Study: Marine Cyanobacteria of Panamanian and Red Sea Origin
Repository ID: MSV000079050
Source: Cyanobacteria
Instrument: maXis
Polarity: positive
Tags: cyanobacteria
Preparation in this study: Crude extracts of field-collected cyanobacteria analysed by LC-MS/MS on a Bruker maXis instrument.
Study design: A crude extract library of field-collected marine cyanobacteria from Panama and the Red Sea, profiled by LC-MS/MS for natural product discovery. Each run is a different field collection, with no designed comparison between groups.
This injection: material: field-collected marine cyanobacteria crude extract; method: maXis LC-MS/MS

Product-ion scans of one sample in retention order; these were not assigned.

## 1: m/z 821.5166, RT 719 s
821.5170	100
519.2982	12
517.2797	12
520.2991	11
819.5305	9
219.1788	8
543.2903	7
336.2523	6
546.3136	5
405.3273	5
818.9568	5
567.2646	5
335.2632	4
177.1856	4
283.1693	4
333.2388	4
162.1131	4
353.2358	4
545.3093	4
551.4022	4
118.0937	4
233.1703	3
518.2808	3
173.1304	3
818.5651	3
819.6371	3
261.2144	3
818.5095	3
243.0837	3
157.1044	3
334.2526	3

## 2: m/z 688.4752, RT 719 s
251.0919	100
688.4760	58
269.1028	55
233.0805	34
205.0871	27
631.4182	26
628.4526	20
187.0765	18
223.0983	17
519.2939	16
516.3314	14
632.4250	12
459.2708	12
684.6507	12
270.1068	11
308.1487	11
686.4629	10
685.6557	10
252.0943	9
517.3319	9
215.0690	9
325.1629	8
579.3104	7
159.0801	7
520.3015	7
571.3957	7
262.1448	7
629.4561	7
307.1544	7
189.0903	7
282.2778	6
283.2788	6
576.3492	6
347.1444	6
609.2722	6
407.1646	6

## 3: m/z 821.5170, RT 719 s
821.5193	100
517.2807	11
519.2943	11
819.5258	7
520.2970	6
543.2947	5
545.3007	5
175.1346	4
818.6294	3
819.6797	3
110.1082	3
639.4885	3
518.2855	3
258.1616	3
250.0648	3
323.1168	3
393.9211	3
517.3326	3
544.2850	3
204.1616	2
333.2342	2
646.8793	2
657.4281	2
647.3773	2
759.5176	2
817.5563	2
129.0556	2
359.2626	2
219.1749	2
133.1091	2
335.2654	2
441.2958	2
795.5552	2
437.3084	2
149.1321	2
185.0476	2

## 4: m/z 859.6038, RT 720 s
441.2964	100
442.3027	28
856.5935	19
443.3130	12
855.5729	12
378.1848	12
332.1786	11
342.1723	10
693.6051	8
637.2992	8
857.5678	8
800.5542	8
333.1707	8
421.2549	7
517.3266	7
749.4095	7
361.1743	6
857.1816	6
800.5174	6
119.0846	6
325.1772	6
412.2636	6
441.0861	6
441.9779	6
856.5830	6
342.2237	5
459.2537	5
178.0931	5
335.2473	5
360.1928	5
527.3016	5
738.4842	5
740.5029	5
314.1781	5
415.1820	5
422.2644	4

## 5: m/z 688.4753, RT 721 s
688.4778	100
251.0933	32
269.1020	20
686.4598	18
684.6484	17
628.4550	16
516.3272	15
631.4135	14
205.0854	13
233.0804	13
685.6555	13
187.0746	10
308.1472	9
632.4214	8
667.6411	7
264.2691	7
629.4583	7
244.1325	6
576.3557	6
666.6394	6
325.1653	6
282.2801	6
686.5560	6
159.0762	6
517.3334	6
519.2953	6
300.2869	6
177.0927	5
215.0730	5
223.0941	5
283.2869	5
572.4043	5
579.3123	5
252.0957	5
686.6523	5
270.1053	4

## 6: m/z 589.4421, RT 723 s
589.4470	100
311.2613	39
587.4662	30
339.2893	24
575.4968	21
259.2028	21
177.0878	20
207.0979	18
587.4098	17
156.0731	15
241.2002	13
576.5065	12
305.1535	12
586.5389	9
199.1266	9
543.3741	9
587.5393	9
199.0929	9
237.1699	9
573.4841	9
221.1481	8
335.2388	8
184.0792	8
217.1975	8
135.1207	8
308.2616	7
325.1902	7
133.1107	7
283.1476	7
333.2479	7
364.1709	7
193.1249	7
211.0560	7
333.2026	7
307.2576	6
569.4590	6

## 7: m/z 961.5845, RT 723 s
961.5845	100
958.5850	27
545.4162	26
959.6115	23
659.3677	18
705.3472	15
313.2695	14
660.3605	10
546.4261	9
399.1994	9
347.1032	9
606.4046	9
706.3393	8
477.2748	8
525.0020	8
899.6038	8
626.8901	7
467.6736	7
529.2348	7
382.2117	7
799.5323	7
292.2152	7
298.1588	7
846.6412	6
705.4700	6
605.3973	5
380.1864	5
533.3220	5
898.5698	5
959.2509	5
838.5488	5
311.1157	4

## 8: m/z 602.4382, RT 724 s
225.0763	100
207.0653	66
433.2551	65
602.4380	55
545.3800	49
179.0700	43
189.0545	36
161.0606	31
600.4240	20
321.1295	20
411.2755	19
299.1487	16
412.2786	16
490.3141	15
493.2745	13
434.2594	12
226.0792	12
151.0747	10
197.0789	9
163.0756	8
546.3862	8
133.0648	7
281.1354	7
488.2950	7
162.0618	7
524.3994	7
523.3981	6
208.0675	6
180.0736	6
494.2711	6
190.0574	5
376.1796	5
413.2751	4
300.1539	4
359.1742	4
525.4089	4

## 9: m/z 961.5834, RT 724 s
961.5858	100
545.4149	33
546.4182	19
659.3575	18
958.5778	15
959.6014	13
660.3637	11
899.5943	9
324.1878	6
800.5420	6
959.6912	6
207.1049	5
258.2225	5
551.3794	5
145.0527	4
313.2765	4
706.3375	4
416.2115	4
314.2812	3
381.1830	3
840.5537	3
370.1941	3
605.3960	3

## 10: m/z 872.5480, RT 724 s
872.5479	100
812.5324	31
344.1829	22
813.5454	19
869.5812	15
870.5843	14
326.1745	14
280.1711	14
752.5078	13
372.1850	13
370.1956	11
390.1902	9
508.3030	9
177.0876	9
184.0790	9
310.1718	8
605.4302	8
753.5085	8
479.3186	8
869.5256	8
419.2551	8
117.0912	7
223.1428	7
355.1674	7
379.2465	7
627.4324	7
813.4290	7
817.5035	7
593.2777	7
169.0482	7
161.1221	7
471.3274	7
706.6383	7
391.1919	7
446.2647	7
701.4087	7

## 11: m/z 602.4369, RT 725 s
225.0757	100
602.4381	91
433.2557	41
207.0657	36
545.3796	31
179.0715	29
600.4232	27
189.0552	22
161.0597	21
493.2785	17
490.3140	17
411.2739	15
299.1479	14
133.0663	12
197.0812	11
378.1896	11
321.1314	10
434.2603	10
226.0800	9
281.1385	8
489.3185	8
546.3860	7
208.0670	6
376.1737	6
488.2996	6
600.4883	5
151.0758	5
412.2746	5
491.3194	4
135.0436	4
523.3985	4
183.0633	4
599.4032	4
163.0739	4
494.2846	4
177.0913	3

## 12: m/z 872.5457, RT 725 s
872.5488	100
390.1894	14
372.1799	13
812.5255	11
326.1786	8
354.1649	7
383.2678	7
344.1831	7
809.5544	7
434.3959	7
813.5441	6
441.2940	6
327.1836	6
345.1860	6
311.2565	6
373.1757	6
456.3186	6
700.4031	6
814.5616	5
159.1165	5
592.2793	5
815.5383	5
455.3039	5
870.5422	5
464.2684	5
594.2739	5
760.4127	5
707.6370	5
262.1912	5
640.3711	5
247.1458	4
605.3962	4
754.5060	4
701.4219	4
869.5577	4
869.6217	4

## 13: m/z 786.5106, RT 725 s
786.5139	100
318.1678	23
726.4902	21
346.1651	20
300.1622	14
728.5235	14
727.5065	14
328.1549	13
301.1601	12
614.3724	11
420.2314	10
254.1533	10
364.2050	10
667.4759	9
272.1588	9
347.1665	9
282.1529	8
666.4730	8
559.3126	8
551.3306	8
670.4547	7
236.1435	7
274.1743	7
364.1772	7
497.3321	7
555.3685	7
204.1591	6
255.1338	6
718.6260	6
217.1148	6
531.3277	6
348.1694	5
676.4014	5
783.4252	5
183.1062	5
365.1645	5

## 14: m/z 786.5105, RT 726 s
786.5147	100
346.1647	30
726.4914	30
318.1706	20
300.1587	15
727.4999	14
614.3625	13
364.1744	12
666.4655	9
554.3477	9
328.1554	8
272.1623	7
254.1511	6
674.3950	6
319.1703	5
705.5283	5
282.1480	4
184.0707	4
667.4761	4
675.3909	4
729.5345	4
347.1630	4
706.5550	4
302.1803	4
503.2744	4
260.1279	4
365.1733	4
291.1612	4
301.1612	4
374.2364	4
783.4109	4
348.1786	4
284.1642	4
420.2336	3
532.3000	3
784.3918	3

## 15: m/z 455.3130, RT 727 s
455.3143	100
300.2772	7
414.2728	7
453.3687	6
435.2148	5
436.2218	5
413.2653	4
440.4128	4
453.4196	4

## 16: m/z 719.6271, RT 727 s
719.6280	100
380.3187	56
437.3805	19
495.2909	15
175.1365	13
467.2649	10
439.3978	10
265.2498	10
378.2999	10
717.5345	10
191.9959	9
715.5863	9
375.3491	9
140.9824	8
124.1201	8
233.1662	7
351.2745	7
334.3253	7
350.2651	7
116.0713	7
580.3842	6
716.4379	6
717.2552	6
567.3999	6
352.2790	6
621.2744	6
379.2939	6
717.4595	6
282.2872	5
411.3549	5
716.3980	5
717.3398	5

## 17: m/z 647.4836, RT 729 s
647.4853	100
645.4834	9
357.0630	7
242.1466	6
644.4807	5
287.1457	5
628.9724	5
645.1812	5
589.3119	5
421.2323	4
200.0760	4
200.1014	4
177.1258	4
185.0997	4
230.1113	4
429.2938	4
405.1856	3
128.1077	3
645.9061	3
161.0992	3
547.4143	3
155.0716	3
644.4419	3
561.3869	3

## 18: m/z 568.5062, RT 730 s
568.5074	100
566.4938	51
454.4325	14
566.4191	10
566.6205	8
259.2301	8
565.5607	8
139.1181	8
192.0672	8
260.2237	8
132.0875	8
346.1548	8
452.4146	8
183.1184	6
312.3262	6
456.3461	6
191.1382	6
314.2890	6
269.1859	5
95.0813	5
475.3562	5
194.1036	5

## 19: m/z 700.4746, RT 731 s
700.4754	100
320.1495	24
640.4537	24
528.3291	18
256.1339	10
302.1393	9
641.4626	9
274.1442	8
588.3492	8
292.1555	7
416.2047	6
228.1371	6
529.3279	6
283.2829	6
321.1525	6
697.6528	6
246.1493	5
696.6528	5
282.2763	4
257.1377	4
284.1239	4
678.6331	3
300.2889	3
589.3539	3
275.1432	3
698.6536	3
679.6467	3
317.1788	3
173.0581	3
264.2697	2
303.1400	2
590.3543	2
697.5018	2
247.1550	2
237.1093	2
417.2068	2

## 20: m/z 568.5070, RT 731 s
568.5092	100
566.4930	31
146.1074	14
565.4045	14
203.1408	14
474.3371	11
291.1954	10
566.4077	10
518.4642	8
319.1049	8
275.1842	7
255.1253	7
133.0991	7
195.1153	6
269.2035	6
283.2094	6
454.4447	6
548.4180	5
566.5845	5

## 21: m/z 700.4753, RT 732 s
700.4755	100
320.1490	28
640.4523	20
528.3291	18
274.1439	14
302.1406	12
256.1315	10
641.4558	9
588.3516	8
228.1365	6
321.1523	6
416.2067	6
529.3339	6
282.2790	5
246.1485	4
292.1540	4
589.3564	4
317.1728	4
697.6550	4
642.4641	4
275.1464	4
696.6478	4
165.0538	3
698.6547	3
257.1343	3
303.1393	2
283.2779	2
445.2580	2
264.2723	2
585.4127	2
261.1095	2
645.4200	2
476.2302	2
584.3927	2
697.5104	2
293.1663	2

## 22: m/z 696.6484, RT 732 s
696.6487	100
320.1503	91
640.4550	71
302.1361	62
693.6106	49
694.6124	45
282.2796	45
528.3302	38
246.1468	36
274.1453	34
256.1351	32
588.3528	32
292.1545	29
264.2661	26
228.1370	25
678.6413	24
679.6415	23
300.2910	22
641.4525	21
380.3148	18
529.3323	17
229.1401	16
394.2237	15
693.4967	15
693.3698	15
350.2700	15
507.3493	15
416.1989	14
655.3169	14
252.2679	13
303.1399	13
506.3393	13
680.6567	13
283.2833	12
508.3517	11
660.6317	11

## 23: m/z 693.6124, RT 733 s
693.6131	100
691.5141	54
282.2796	28
300.2919	26
691.4573	22
264.2714	21
506.3474	17
320.1494	17
653.3210	15
283.2834	15
655.3232	15
678.6388	14
394.2189	13
116.0676	13
274.1441	13
265.2768	12
350.2701	12
380.3190	12
352.2844	11
691.5955	10
507.3429	10
265.2515	9
256.1327	9
257.1082	9
562.4178	9
690.4745	8
525.2870	8
535.2350	8
246.1465	8
609.2637	8
654.3238	7
395.2273	7
252.2663	7
377.6908	7
618.4783	7
302.1343	7

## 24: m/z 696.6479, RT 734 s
696.6467	100
320.1485	96
640.4555	90
528.3290	89
693.6113	80
588.3494	72
274.1423	68
282.2770	50
694.6154	45
256.1322	44
302.1401	42
246.1494	42
416.2016	32
641.4604	28
228.1396	26
300.2879	24
653.3213	24
264.2680	24
394.2283	21
284.1316	19
584.3969	19
506.3516	19
380.3212	17
321.1534	17
116.0699	17
445.2577	17
257.1356	16
678.6335	15
165.0552	15
270.2768	14
661.6256	14
507.3484	13
529.3289	13
350.2625	12
693.4860	12
381.1894	12

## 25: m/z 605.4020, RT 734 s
603.4570	100
605.4052	46
602.4393	27
225.0792	17
295.1885	10
433.2602	10
503.3694	10
577.4355	8
311.2563	8
435.2375	8
580.9698	8
252.8308	7
489.0380	7
179.0695	7
146.0666	7
184.1087	7
164.1020	7
245.1081	7
435.2888	6
350.1920	5
588.5520	5
376.2463	5
474.3114	5
108.0806	4

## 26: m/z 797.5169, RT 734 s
797.5186	100
495.2927	27
543.2879	12
514.3699	10
496.3008	10
794.6491	9
323.1096	7
289.1782	6
795.6136	5
723.4918	5
794.7286	5
122.0942	5
311.2609	5
516.3770	5
237.1621	4
159.1207	4
283.2632	4
544.2942	4
382.2774	4
97.0982	4
146.1156	4
206.1330	4
700.4665	4
543.4127	3
355.3046	3
794.5763	3
506.3388	3
525.3627	3
638.6085	3
252.1451	3
497.3033	3
519.3560	3
362.1708	3
243.0922	3
493.2869	2
772.5353	2

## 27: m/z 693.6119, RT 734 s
693.6115	100
691.5087	42
320.1519	40
691.4498	39
282.2781	38
274.1467	31
352.2863	29
678.6427	27
653.3168	26
300.2904	24
380.3166	21
350.2640	18
376.2138	18
679.6365	18
256.1332	16
264.2669	16
302.1352	16
228.1401	15
123.0785	15
506.3456	15
689.5139	14
177.0922	14
508.3487	14
321.1452	14
381.3262	13
507.3485	12
655.3141	12
428.2701	12
265.2542	12
193.1169	11
173.0608	11
182.0814	11
486.3501	11
277.1807	10
618.4761	10
230.1549	10

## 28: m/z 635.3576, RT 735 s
635.3591	100
551.2623	76
552.2669	32
550.2572	31
633.4323	14
477.2299	13
553.2660	13
509.2563	11
632.4527	10
523.2751	9
478.2310	8
522.2627	7
332.1899	6
252.1167	6
511.2669	5
520.3185	5
524.2823	5
633.3491	4
387.2794	4
101.0953	4
544.1669	4
522.2342	4
533.2535	4
321.2796	4
549.2390	4
463.2164	3
491.2582	3
211.1259	3
534.2474	3
165.0869	3
525.2722	3
508.2643	3
531.2462	3
451.2742	3
521.3093	3
633.1376	3

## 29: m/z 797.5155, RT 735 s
797.5165	100
495.2947	23
543.2916	14
496.2964	11
514.3699	6
516.3875	5
213.0894	5
360.2531	5
794.5585	5
323.1131	5
184.0761	5
311.2582	4
544.2966	4
517.4011	4
132.0944	4
778.6155	4
532.3365	3
635.4667	3
515.3641	3
136.1110	3
362.2490	3
521.3034	3
220.1111	3
235.1024	3
237.2556	3
389.2540	3
117.0907	3
243.0833	3
133.1025	3
497.3110	3
122.0936	3
118.1308	3
145.0547	3
541.3904	3
795.5663	2
795.5122	2

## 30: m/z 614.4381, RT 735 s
614.4385	100
502.3163	17
311.2583	11
285.2217	10
359.2568	9
503.3150	8
390.1873	7
612.5365	5
611.4886	5
159.1165	5
312.2643	4
611.3389	4
267.2125	4
161.1443	4
391.1923	4
359.3251	4
446.2682	4
178.0871	4
389.2971	4
107.0939	4
207.0941	4
595.4689	4
149.0624	3
257.2258	3
299.0603	3
581.4399	3
429.2453	3
149.1309	3
505.3911	3
135.1160	3
147.1162	3
283.1487	3
201.1635	3
193.0800	3
175.1477	2
177.1261	2

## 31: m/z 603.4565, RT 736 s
603.4583	100
600.4889	21
601.4567	18
600.4223	13
207.0640	12
376.1745	9
105.0710	8
274.0903	8
491.3343	8
305.2645	8
125.0390	7
177.0858	7
247.2432	7
600.5560	7
585.4148	7
224.1362	6
199.1080	6
506.5095	6
337.2335	6
601.5531	5
418.2517	5

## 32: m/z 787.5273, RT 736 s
787.5248	100
346.1641	32
311.2551	16
726.4944	13
502.2546	13
728.5518	12
785.6213	12
300.1586	11
727.5154	11
183.0471	9
203.1486	9
230.1459	9
450.2267	9
784.4047	9
785.5407	9
676.4335	9
231.1427	8
330.0908	8
784.5434	8
347.2364	8
152.1111	8
718.6258	8
531.3486	7
236.1471	7
310.1780	7
328.1505	7
675.4160	7
666.4648	7
667.4438	7
219.1646	6
256.1831	6
364.1707	6
282.1480	6
301.1577	6
359.2612	6
407.3007	6

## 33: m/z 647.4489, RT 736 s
647.4505	100
535.3248	22
536.3246	12
423.1995	12
424.2029	4
517.3195	3
537.3247	3
405.1885	3
645.4877	3
645.3405	2
109.1025	2
155.0695	2
347.2730	2
264.2651	2
518.3110	2
293.0633	2
644.5549	2
585.2579	1
223.1308	1
645.4168	1
475.8411	1
251.1383	1
311.0773	1
519.3067	1
150.1290	1
425.2147	1
297.0998	1
360.2932	1
279.0816	1
619.4499	1
450.3076	1
645.6085	1
277.1504	1
298.1851	1
497.3516	1
187.0786	1

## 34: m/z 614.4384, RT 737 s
614.4387	100
502.3130	24
390.1890	11
503.3196	9
311.2555	7
201.1623	4
372.1706	4
285.2233	3
446.2484	3
391.1935	3
428.2464	2
558.3914	2
612.5543	2
504.3199	2
611.4801	2
117.0695	2
359.2607	2
475.3163	2
505.2805	2
188.1213	2
595.4747	2
612.5179	2
199.1490	2
611.5551	2
596.5124	2
149.1331	2
611.3302	2
177.0845	1
189.1261	1
197.1309	1
331.1726	1
373.1982	1
179.1406	1
317.1152	1
207.1418	1
303.1188	1

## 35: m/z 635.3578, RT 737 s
635.3578	100
551.2628	55
552.2669	31
550.2540	14
633.4434	10
509.2532	10
450.2412	7
553.2672	7
524.2741	6
523.2683	5
495.2626	4
477.2237	4
177.0877	4
435.2221	4
536.2351	4
633.3547	4
478.2350	3
286.2733	3
324.7463	3
393.2542	3
551.1288	3
386.3038	3
522.2522	3
492.2383	2
510.2508	2
549.2520	2
533.3665	2
350.1935	2
479.2353	2
632.4313	2
294.1317	2
506.2416	2
537.2570	2
554.2610	2
318.2119	2

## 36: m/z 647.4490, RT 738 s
647.4480	100
535.3220	26
536.3239	10
423.1974	8
424.2020	5
405.1857	5
517.3078	4
537.3287	4
645.4731	3
293.0617	3
406.1870	3
534.2549	2
644.4557	2
311.0710	2
402.2654	2
526.9799	2
620.4844	2
518.3236	1
181.0448	1
132.1032	1
151.0720	1
264.2766	1
628.4891	1
347.2784	1
425.1985	1
133.0983	1
346.2757	1
561.3889	1
619.4529	1
323.2909	1
507.3213	1
565.2222	1
376.2036	1

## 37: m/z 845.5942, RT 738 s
845.5916	100
294.1909	9
843.5961	8
498.3714	7
843.6583	7
842.5445	6
586.4968	6
228.2022	5
647.6829	5
190.0683	5
345.1965	5
537.2516	5
537.4084	4
395.2202	4
243.1716	4
837.4825	4
708.6340	4
841.6262	4
706.6517	4
568.4832	4
499.3810	3
538.3894	3

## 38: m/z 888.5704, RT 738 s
609.2701	100
888.5681	92
549.2495	68
610.2701	56
608.2624	50
591.2554	40
592.2650	33
531.2441	24
550.2517	20
885.6396	17
885.5880	17
548.2422	14
886.5709	13
886.6688	13
609.3383	13
532.2342	12
593.2628	12
614.4265	11
718.6489	11
559.2502	10
503.2409	10
551.2577	10
547.5062	10
227.1991	10
325.1905	9
357.2348	9
302.1270	9
610.1456	9
775.5379	9
133.0857	8
411.1966	8
522.2697	8
885.7131	8
560.2621	8
460.1629	8
559.4312	8

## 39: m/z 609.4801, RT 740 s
502.3113	100
350.1959	82
294.1321	58
276.1258	37
390.1859	36
121.0627	31
174.1241	30
351.1974	27
177.1311	26
135.0824	25
204.1347	25
551.3219	24
309.2303	23
248.1204	22
606.4332	21
606.2906	20
161.1394	19
192.0642	18
593.4617	18
150.0913	18
167.0577	18
276.1738	17
202.1237	16
231.1196	14
446.2487	14
181.0998	14
406.2669	14
590.4915	14
536.4246	14
277.1290	13
462.3153	13
205.1390	13

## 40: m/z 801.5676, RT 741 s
801.5705	100
227.2025	5
323.1094	4
799.5400	4
533.3372	4
797.5258	3
745.4932	3
175.1295	3
709.4798	3
741.5377	3
417.2621	3
495.2940	3
228.1989	3
259.1758	3
355.2275	3
315.8874	3
670.4348	3
798.6159	3
143.1084	3
293.0977	3
639.4987	2
747.5095	2
797.6382	2
175.1558	2
287.0933	2
122.0954	2
351.1032	2
241.0678	2
308.1867	2
426.2681	2
799.5161	2
104.1252	2
173.0878	2
313.1011	2
335.2169	2
405.3076	2
